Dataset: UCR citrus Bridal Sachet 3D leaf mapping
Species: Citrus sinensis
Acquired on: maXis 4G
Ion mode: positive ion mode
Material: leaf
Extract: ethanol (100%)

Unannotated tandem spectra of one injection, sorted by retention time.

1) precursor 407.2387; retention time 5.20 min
strong (>30%): 407.240
medium (5-30%): 405.162 212.026 405.107
weak (<5%): 405.264 243.129 370.215 166.075 272.145 97.023 255.087 307.265 143.031 176.050 301.125 328.098 377.154 145.044 173.114 282.145 405.405 259.979

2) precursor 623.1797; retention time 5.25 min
strong (>30%): 623.180 401.069
medium (5-30%): 409.083 329.043 416.099 372.050 402.076 425.113 371.065 426.122 392.344 593.631 400.086 417.061 281.043 615.678 388.116 301.064 410.097 358.046 366.165 401.186

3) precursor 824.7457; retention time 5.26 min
strong (>30%): 425.121
medium (5-30%): 395.075 426.124 410.097 623.177
weak (<5%): 396.079 623.682 401.071 427.125 411.103

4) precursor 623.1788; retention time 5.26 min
strong (>30%): 401.072 623.181 416.096
medium (5-30%): 392.069 409.088 431.120 425.134 386.043 407.095 593.129 417.096 329.049 371.055 373.098 424.115 344.051 341.778 403.069 409.048 616.679 289.049 132.046

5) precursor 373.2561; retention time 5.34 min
strong (>30%): 373.256
medium (5-30%): 345.061 343.088 360.082 342.075 315.052 332.108 283.089 316.092 273.186 304.141 330.732
weak (<5%): 301.173 360.171 258.954 135.042 207.082 293.047 313.073 338.048 357.059 326.036

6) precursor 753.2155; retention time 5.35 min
strong (>30%): 365.099
medium (5-30%): 366.098 335.048 412.105 411.105 407.238 408.288
weak (<5%): 587.221 401.043 573.346 177.050 285.121 126.109 498.189 200.138 366.149 367.174 551.962 355.197 383.113 631.717 216.945

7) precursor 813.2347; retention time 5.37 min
strong (>30%): 425.120 426.125
medium (5-30%): 407.232 395.071 411.094 131.087 396.073 129.065 809.475 491.314 810.435 351.044 408.230 809.843 171.117 277.101 237.032 810.470 435.954 201.162 410.225 111.045

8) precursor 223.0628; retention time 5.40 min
strong (>30%): 223.067 207.031
medium (5-30%): 160.075 209.002 192.008 192.999 209.975 209.022 210.004 211.012 177.990

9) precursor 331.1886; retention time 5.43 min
strong (>30%): 137.066 149.056 295.171 159.001 225.115 130.999 153.089 276.214 189.112 236.020 290.989 239.162 267.145 294.200 290.894

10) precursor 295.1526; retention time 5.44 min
strong (>30%): 295.151
medium (5-30%): 101.058 189.114 107.086 249.141 247.206 165.085 97.103 149.063 80.061 137.057 151.075 189.990 98.104 165.059 236.119 279.172 215.097 131.006 207.135 93.071 192.106

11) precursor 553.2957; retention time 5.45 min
strong (>30%): 551.286 553.292
medium (5-30%): 331.112 307.149 379.175 419.147 533.327 79.052 175.015 323.154 515.029 527.483 323.138 505.097 237.165 310.083 508.008 115.965 252.188 264.127 373.277 390.076

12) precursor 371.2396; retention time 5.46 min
strong (>30%): 371.239
medium (5-30%): 369.223 327.059 335.210 351.160 195.031 106.885 105.034 225.922 329.064 356.058 208.878 355.160 322.051 137.063 223.055 345.058 357.083 357.416 229.140
weak (<5%): 239.182 297.036

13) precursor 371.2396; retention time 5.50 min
strong (>30%): 371.240
medium (5-30%): 119.084 369.219 149.095 274.071 315.151 351.260 272.053 318.245 161.131 285.075 352.273 255.969 177.056
weak (<5%): 176.135 245.031 316.858 339.098 296.113 308.994

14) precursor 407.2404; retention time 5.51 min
strong (>30%): 407.243
medium (5-30%): 296.877 179.077 223.067 174.056 367.181 323.120 405.227 318.087 183.909 367.103 389.068 304.056 355.160 373.067 405.142 229.066 399.229 369.109 269.139 315.042 390.125

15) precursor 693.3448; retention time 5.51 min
strong (>30%): 693.348
medium (5-30%): 455.124 165.057 539.462 512.235 483.093 601.250 351.292 173.047 211.060 311.092 449.130 469.215 493.211 539.697 220.933 456.159 277.214 395.122 477.227 582.103 622.334

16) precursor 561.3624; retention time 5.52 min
strong (>30%): 561.363
medium (5-30%): 175.135 135.121 536.119 514.218 488.654 187.113 450.140 378.114 541.412 559.324 358.162 229.044 559.364 349.256 501.325 517.184 542.384
weak (<5%): 479.997 255.151 434.980 444.106

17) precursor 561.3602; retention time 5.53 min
strong (>30%): 561.364
medium (5-30%): 559.347 442.998 230.991 269.230 175.134 316.388
weak (<5%): 455.139 301.158 249.153 317.160 502.081 183.139 462.157 326.160 145.031 210.071 391.138 367.280 388.192 432.956 550.001

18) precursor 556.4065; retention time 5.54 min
strong (>30%): 556.401 470.936 291.213 231.155 193.122 252.938 387.244 488.953 340.097 349.262 408.857 461.082
medium (5-30%): 216.950 337.863 135.099 148.060 257.075 185.119 263.211 524.059 99.083 254.050

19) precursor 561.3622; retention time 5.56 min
strong (>30%): 561.362
medium (5-30%): 559.363 559.290 175.138
weak (<5%): 350.739 557.874 420.057 161.122 525.147 84.043 123.078 327.136 558.330 117.071 125.994 231.161 559.224 275.983 422.185 236.162 298.206 395.940

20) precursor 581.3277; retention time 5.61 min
strong (>30%): 581.328
medium (5-30%): 353.189 389.045 479.317 578.397 492.270 297.163 448.995 325.109 466.495 490.072
weak (<5%): 360.115 406.192 285.098 346.090 386.877 565.252 359.116 377.190 390.233 573.137 373.050

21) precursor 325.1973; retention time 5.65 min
strong (>30%): 323.146 325.197
medium (5-30%): 277.210 256.035
weak (<5%): 269.057 267.181 323.090 98.982 319.055 119.099 255.124 275.206 98.103 212.135 323.056

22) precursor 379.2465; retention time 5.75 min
strong (>30%): 379.246
medium (5-30%): 254.051 251.034 279.057 306.139 377.112
weak (<5%): 135.003 328.088 210.024 303.235 343.220 306.092 225.117 362.230 177.037

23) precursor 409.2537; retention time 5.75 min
strong (>30%): 409.254
medium (5-30%): 407.177 389.099 113.097 235.070 398.202 149.012 315.967 333.008 407.247 349.182 318.163 333.066 244.132 269.857 396.077 243.061 320.231
weak (<5%): 159.139 246.078 407.141 407.280

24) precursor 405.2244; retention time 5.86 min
strong (>30%): 405.225
medium (5-30%): 403.143 385.196
weak (<5%): 387.248 367.199 221.166 233.093 351.257 373.089 153.066 161.097 205.080 317.064 159.124 257.187 257.106 361.203 207.138 278.233 350.173 396.206 191.117

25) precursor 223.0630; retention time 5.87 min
strong (>30%): 223.065
medium (5-30%): 208.063 130.993 188.984 174.092 207.038 179.105 174.070 207.143 141.966 209.010 167.024 180.954

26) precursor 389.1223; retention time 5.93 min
strong (>30%): 389.127
medium (5-30%): 331.079 356.086 359.078 283.087 323.145 252.186 226.060 344.954 360.065 95.049 209.116 260.957 387.269 227.125 313.069 273.136 345.097 357.094
weak (<5%): 311.160 329.096 243.030

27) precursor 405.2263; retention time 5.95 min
strong (>30%): 405.226
medium (5-30%): 375.071 403.140 357.060
weak (<5%): 390.100 165.053 317.024 373.091 376.063 345.167 321.159 237.977 352.415 383.186 232.053 259.060 317.080 371.274 187.112 205.072 131.068 287.068

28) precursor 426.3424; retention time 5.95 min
strong (>30%): 409.317 330.071 117.091 175.133 426.341 329.061
medium (5-30%): 301.074 286.044 315.046 417.235 391.238 159.141 242.053 135.108 316.065 234.170 410.331 314.038 423.270 227.098 235.191 101.096

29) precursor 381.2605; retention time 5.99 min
strong (>30%): 381.261
medium (5-30%): 107.091 287.157 263.196 269.138 379.243 191.022 257.998 292.158 167.022 323.151 123.115 178.088
weak (<5%): 339.199

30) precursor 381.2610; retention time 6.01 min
strong (>30%): 381.263 379.238
medium (5-30%): 357.171 325.204 173.127 167.988 113.133 230.107 299.232 121.064 235.132 291.196 341.129 354.052 277.217 80.946 355.782

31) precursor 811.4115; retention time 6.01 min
strong (>30%): 281.172 487.291
medium (5-30%): 631.355 632.356 415.172 282.179 649.361 411.109 585.344 567.346 169.105 427.108 568.327 567.291 162.131 784.332 809.427 95.049 216.093 227.131 811.422 130.073

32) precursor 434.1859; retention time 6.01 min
strong (>30%): 434.189
medium (5-30%): 431.302 432.309 255.055 281.103 231.014 299.114 347.168 357.239 339.076 301.128 183.062 268.983 425.107 353.176 82.075 397.207 115.926 190.135 283.183 289.150 241.081

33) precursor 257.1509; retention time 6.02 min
strong (>30%): 257.153
medium (5-30%): 227.034 217.038 239.080 243.048 225.150 243.980 159.073 172.940 187.009 218.032 93.072 196.098 239.142 228.020

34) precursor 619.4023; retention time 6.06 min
strong (>30%): 619.399
medium (5-30%): 617.384 461.297 133.090 562.222 599.340 538.054 304.101 407.651 542.736 287.191 89.060 552.023 137.092 441.519 175.073 175.134 407.166 499.549 606.339 307.311 488.466

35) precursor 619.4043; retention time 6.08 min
strong (>30%): 619.402
medium (5-30%): 206.867 364.048 217.110 409.227 529.209 539.995 486.949 569.973 564.454 389.248 521.310 167.104 459.314 544.204 220.130 273.148 569.332 617.380 299.024 492.271
weak (<5%): 145.083

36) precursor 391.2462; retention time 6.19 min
strong (>30%): 391.245 389.125
medium (5-30%): 359.077 341.061 333.085 271.063
weak (<5%): 343.044 262.995 219.103 373.740 295.866 310.056 270.060 311.089 107.090 296.946 297.101 331.086 80.944 250.937 360.077 135.081

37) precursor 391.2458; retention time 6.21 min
strong (>30%): 389.123 391.246
medium (5-30%): 359.076 306.048 231.069 343.047 356.091 243.079 307.102 219.069 227.894 301.039 347.168 247.087 292.084 308.154 331.078 218.012 195.937 324.053 171.130 227.056

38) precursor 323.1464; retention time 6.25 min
strong (>30%): 323.146
medium (5-30%): 282.903 191.012 259.210 130.047 321.215 137.002 215.170 175.138 187.128 234.959 184.068 189.048 257.003 173.013 169.101 293.068
weak (<5%): 313.969

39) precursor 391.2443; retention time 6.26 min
strong (>30%): 391.249 389.122
medium (5-30%): 374.110 359.076 169.017 259.058
weak (<5%): 313.080 196.082 211.021 245.050 355.077 264.976 344.050 347.192 329.078 356.010 374.074 316.060 331.077 356.075 389.204 192.114

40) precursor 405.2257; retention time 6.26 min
strong (>30%): 405.226
medium (5-30%): 387.214 241.072 149.017 293.208 288.136 204.045 373.093 365.152 231.118 352.102 368.176 95.081 242.063 359.076 172.098 357.159 201.039 217.080 237.109 303.110 348.145

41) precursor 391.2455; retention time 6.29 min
strong (>30%): 391.245 389.122
medium (5-30%): 359.077 331.085 356.098 363.096 341.067 332.079 141.018 208.031 149.093
weak (<5%): 321.048 329.132 389.210 285.079 277.106 270.053 360.075 274.882 315.905 328.013 313.076

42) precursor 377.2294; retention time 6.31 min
strong (>30%): 377.229
medium (5-30%): 375.207 375.103 313.947 291.963 287.023 364.176 253.018 359.206 149.013 241.093 285.956 292.922 250.933 271.059 265.960 303.105 291.168 281.064 352.905 370.106 296.860

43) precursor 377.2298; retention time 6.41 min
strong (>30%): 377.229
medium (5-30%): 336.154 375.199 367.161 269.038 346.912 359.217 339.171 259.031 305.158 357.068 357.167 361.446 268.894 308.940 320.263 177.130 231.105 311.044 139.033 248.870 337.194

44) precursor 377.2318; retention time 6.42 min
strong (>30%): 377.229
medium (5-30%): 375.111 263.004 281.189 316.896 369.215 135.074 271.083 318.066 358.100 191.124 315.085 319.230 358.292 344.084 353.129

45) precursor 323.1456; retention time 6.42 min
strong (>30%): 323.150
medium (5-30%): 189.057 278.093 205.037 193.093 259.953 209.112 161.122 135.116 315.037 219.172 250.966 286.232 257.181 211.124 321.209 220.025 321.143 147.040
weak (<5%): 321.240

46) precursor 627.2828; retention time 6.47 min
strong (>30%): 627.285 625.392
medium (5-30%): 323.157 553.239 507.239 433.205 469.732 568.269 477.216 624.320 495.234 129.067 331.187 172.136 514.574 188.106 520.635 295.124 458.186 305.869 542.069 257.167

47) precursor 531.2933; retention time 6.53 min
strong (>30%): 531.291
medium (5-30%): 135.126 251.061 330.092 282.174 304.169 228.092 515.359 203.176 454.263 329.123 405.297 515.432 144.075 377.125 461.253 528.392 83.050 87.085 308.115 529.429 300.131

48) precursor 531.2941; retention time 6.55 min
strong (>30%): 531.295
medium (5-30%): 303.160 307.144 302.199 173.129
weak (<5%): 515.351 528.407 89.061 384.021 455.104 145.122 251.119 320.143 429.027 516.981 527.749 252.121 489.360 513.161 121.066 175.139 183.102

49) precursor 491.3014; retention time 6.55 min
strong (>30%): 489.339
medium (5-30%): 234.193 489.085
weak (<5%): 486.240 281.169 194.129 456.136 467.159 488.380 281.194 123.080 424.173 397.116 413.024 189.114 317.036 430.109 117.070 233.192 123.118 165.037 231.900

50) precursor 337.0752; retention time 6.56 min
strong (>30%): 337.076
medium (5-30%): 223.036 173.140 284.119 289.950 209.006 111.116 143.106 273.184
weak (<5%): 227.127 281.021 300.999 335.070 107.082 197.117 299.062 197.023 209.034 278.147 283.052 317.217 335.221

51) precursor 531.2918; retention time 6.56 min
strong (>30%): 531.293
medium (5-30%): 515.355 251.129 89.061 437.302 159.074
weak (<5%): 443.039 381.189 121.062 105.066 421.065 522.262 405.126 269.101 277.217 307.162 393.240 448.227 515.076 205.122 247.126 458.990

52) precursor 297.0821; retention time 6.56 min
strong (>30%): 283.030 266.998 225.041
medium (5-30%): 281.048 284.038 228.997 282.064 297.080 277.216 227.022 267.996 268.998 285.032 248.984 259.027 192.982 111.080 226.954 213.004 207.026 179.946 247.011

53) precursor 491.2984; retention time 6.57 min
strong (>30%): 489.338
medium (5-30%): 489.267
weak (<5%): 473.298 241.047 390.060 92.059 371.046 121.067 212.149 474.015 89.063 233.186 472.350 131.070 267.164 341.260 381.247 166.091 83.088 135.111 208.150 238.157

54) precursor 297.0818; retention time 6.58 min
strong (>30%): 283.030 225.043 267.000 281.050
medium (5-30%): 265.016 297.081 282.048 285.024 226.042 227.021 248.986 284.033 268.999 228.995 266.020 268.001 91.058 191.008
weak (<5%): 209.013 272.201 280.996 210.982

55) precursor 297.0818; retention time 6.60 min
strong (>30%): 283.029 266.998 225.044 281.053
medium (5-30%): 227.022 229.003 297.078 268.000 282.049 284.031 209.009 226.039 285.024 265.023 268.994 223.025 211.006 191.000 220.978 291.812 266.796
weak (<5%): 251.183

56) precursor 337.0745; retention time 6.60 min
strong (>30%): 337.075
weak (<5%): 224.036 335.218 229.023 226.054 228.025 322.352 227.039 253.933 322.105 196.031 169.028 286.942 248.977 266.986 243.089 93.069 250.046 225.048 242.018 267.004 273.188

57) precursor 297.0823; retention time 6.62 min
strong (>30%): 283.029 267.001 225.044 284.029
medium (5-30%): 281.053 265.019 297.087 227.021 268.995 227.039 194.990 261.038 285.023 274.159 210.020 285.009 270.990 208.987 158.929 209.011 192.976 210.991

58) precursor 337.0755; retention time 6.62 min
strong (>30%): 337.073
medium (5-30%): 229.042 335.063 226.055 281.085 107.079 143.083 300.205 296.936 300.084 175.193 177.059 301.085
weak (<5%): 224.994 304.307 187.029

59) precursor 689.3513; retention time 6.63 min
strong (>30%): 689.355
medium (5-30%): 465.214 506.318 467.215 484.120 414.933 545.745 119.087 314.035 365.166 585.119 353.662 161.098 287.110 488.438 216.130 685.369 664.226 247.164 501.137 147.118 572.309

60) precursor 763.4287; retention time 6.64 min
strong (>30%): 763.424
medium (5-30%): 469.199 521.193 761.224 339.080 638.479 351.125 544.384 373.183 398.037 656.983 408.207 490.171 727.307 383.131 193.114 563.377 672.991 694.492 164.958 749.124 151.113

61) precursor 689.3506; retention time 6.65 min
strong (>30%): 689.355
medium (5-30%): 465.206 247.135
weak (<5%): 466.199 686.877 489.308 141.072 333.015 585.203 159.040 377.225 448.734 472.863 631.088 653.026 127.036 574.838 175.129 157.100 268.166 281.179 474.958

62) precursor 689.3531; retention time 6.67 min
strong (>30%): 689.349 177.118
medium (5-30%): 345.166 113.057 247.131 453.145 431.218 277.213 302.919 368.016 587.229 687.358 546.898 253.140 357.028 563.333 687.400 146.021 470.282 619.808 465.201 633.112

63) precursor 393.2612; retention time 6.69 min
strong (>30%): 393.260
medium (5-30%): 233.174 355.069 391.238 358.085 330.124 262.224 347.179 368.058 165.125 182.907 235.123 352.181 143.996 221.065 391.119 291.154 339.045 318.018 341.129 388.886 331.108
